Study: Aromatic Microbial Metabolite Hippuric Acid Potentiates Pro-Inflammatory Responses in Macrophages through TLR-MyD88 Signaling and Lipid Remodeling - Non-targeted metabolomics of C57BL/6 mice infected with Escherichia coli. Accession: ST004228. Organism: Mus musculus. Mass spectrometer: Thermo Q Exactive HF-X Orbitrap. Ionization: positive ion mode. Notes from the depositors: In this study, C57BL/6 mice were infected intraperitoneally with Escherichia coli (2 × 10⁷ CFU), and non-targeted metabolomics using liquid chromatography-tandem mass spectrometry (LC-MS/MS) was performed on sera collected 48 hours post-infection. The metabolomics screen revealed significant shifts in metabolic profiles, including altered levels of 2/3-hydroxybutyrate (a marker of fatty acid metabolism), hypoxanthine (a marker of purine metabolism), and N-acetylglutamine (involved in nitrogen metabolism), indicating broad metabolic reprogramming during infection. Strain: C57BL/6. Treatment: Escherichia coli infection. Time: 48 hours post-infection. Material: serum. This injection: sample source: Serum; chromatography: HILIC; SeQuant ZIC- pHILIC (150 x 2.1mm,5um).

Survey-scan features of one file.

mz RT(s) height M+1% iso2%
184.059 565 2.0e6 - -
185.185 565 1.3e6 - -
298.053 565 1.3e6 - -
262.051 565 1.2e6 - -
53.023 565 1.0e6 - -
373.164 565 8.8e5 - -
205.119 565 3.1e5 - -
185.092 565 3.1e5 - -
86.097 565 2.8e5 - -
59.061 566 4.2e6 - -
176.128 566 2.3e6 9 -
114.061 566 1.2e6 - -
616.177 566 1.0e6 41 -
618.147 566 1.0e6 24 -
152.049 566 5.8e5 - -
175.108 566 4.6e5 - -
204.087 566 4.2e5 - -
249.096 566 3.2e5 - -
92.071 566 3.1e5 - -
203.114 566 2.9e5 - -
156.077 567 4.3e6 6 -
110.072 567 2.3e6 - -
210.088 567 6.9e5 - -
228.111 567 3.6e5 - -
171.113 569 6.5e6 - -
168.044 569 3.0e6 - -
247.093 569 8.0e5 - -
457.169 569 5.3e5 - -
60.045 569 3.9e5 - -
267.109 569 3.5e5 - -
384.115 570 4.1e6 13 -
79.043 570 2.0e6 - -
113.071 570 1.4e6 - -
229.088 570 8.0e5 - -
548.250 570 5.4e5 - -
252.073 570 5.0e5 - -
117.066 570 4.8e5 - -
202.071 570 4.2e5 - -
63.048 570 3.8e5 - -
173.021 571 4.8e6 - -
